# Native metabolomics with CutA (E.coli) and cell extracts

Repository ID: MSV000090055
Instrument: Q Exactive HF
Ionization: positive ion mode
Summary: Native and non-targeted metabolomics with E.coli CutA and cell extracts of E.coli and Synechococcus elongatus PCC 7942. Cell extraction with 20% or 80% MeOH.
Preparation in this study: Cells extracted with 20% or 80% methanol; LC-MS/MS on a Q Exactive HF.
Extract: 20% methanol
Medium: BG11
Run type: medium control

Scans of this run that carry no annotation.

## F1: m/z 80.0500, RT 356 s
53.0029 [0.60]
53.9980 [0.11]
55.0343 [0.04]
61.0425 [0.04]
67.8795 [0.04]
80.0500 [1.00]

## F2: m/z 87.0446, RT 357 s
53.0029 [0.06]
53.9984 [0.02]
55.0549 [0.11]
56.9655 [0.37]
59.0498 [0.14]
67.0547 [0.03]
69.0705 [1.00]
75.0105 [0.03]
84.0155 [0.08]
87.0445 [0.76]

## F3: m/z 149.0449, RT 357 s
65.0394 [0.14]
73.0474 [0.39]
75.0269 [0.27]
91.0578 [1.00]
93.0373 [0.47]
121.0284 [0.35]
121.0382 [0.10]
130.1451 [0.08]
149.0450 [0.62]

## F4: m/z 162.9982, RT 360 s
80.9455 [0.21]
97.0081 [0.14]
98.9561 [0.06]
116.9664 [0.51]
121.0648 [0.08]
125.0032 [0.04]
133.0074 [0.05]
139.9821 [1.00]
145.0078 [0.11]
151.0181 [0.19]

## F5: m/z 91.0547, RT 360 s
57.9354 [0.16]
59.9308 [0.10]
65.0393 [0.20]
74.9382 [0.05]
78.9989 [0.04]
88.0048 [0.46]
89.0025 [0.41]
91.0546 [1.00]

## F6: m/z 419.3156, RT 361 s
57.0706 [0.54]
71.0862 [1.00]
85.1017 [0.42]
133.8504 [0.04]
149.0235 [0.83]
303.3397 [0.06]

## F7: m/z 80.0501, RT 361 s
53.0029 [0.63]
53.9981 [0.12]
67.2396 [0.04]
72.8729 [0.03]
80.0500 [1.00]

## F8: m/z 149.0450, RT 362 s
65.0393 [0.17]
73.0474 [0.37]
75.0265 [0.20]
91.0579 [1.00]
93.0374 [0.45]
115.9708 [0.08]
121.0291 [0.38]
121.0384 [0.09]
149.0447 [0.41]

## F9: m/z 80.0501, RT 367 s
53.0028 [0.71]
53.9981 [0.15]
62.6629 [0.04]
80.0500 [1.00]

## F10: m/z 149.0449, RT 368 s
65.0392 [0.13]
73.0473 [0.41]
75.0267 [0.32]
91.0578 [1.00]
93.0373 [0.45]
115.9698 [0.09]
121.0286 [0.42]
121.0381 [0.10]
149.0449 [0.38]

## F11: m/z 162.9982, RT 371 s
78.9976 [0.05]
80.9456 [0.26]
97.0079 [0.17]
98.9563 [0.08]
116.9664 [0.50]
133.0077 [0.06]
137.0390 [0.05]
139.9821 [1.00]
145.0077 [0.12]
151.0180 [0.27]

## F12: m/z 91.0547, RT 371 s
57.9355 [0.24]
59.9308 [0.08]
65.0393 [0.20]
75.9364 [0.04]
77.8877 [0.05]
88.0047 [0.47]
89.0024 [0.31]
91.0544 [1.00]
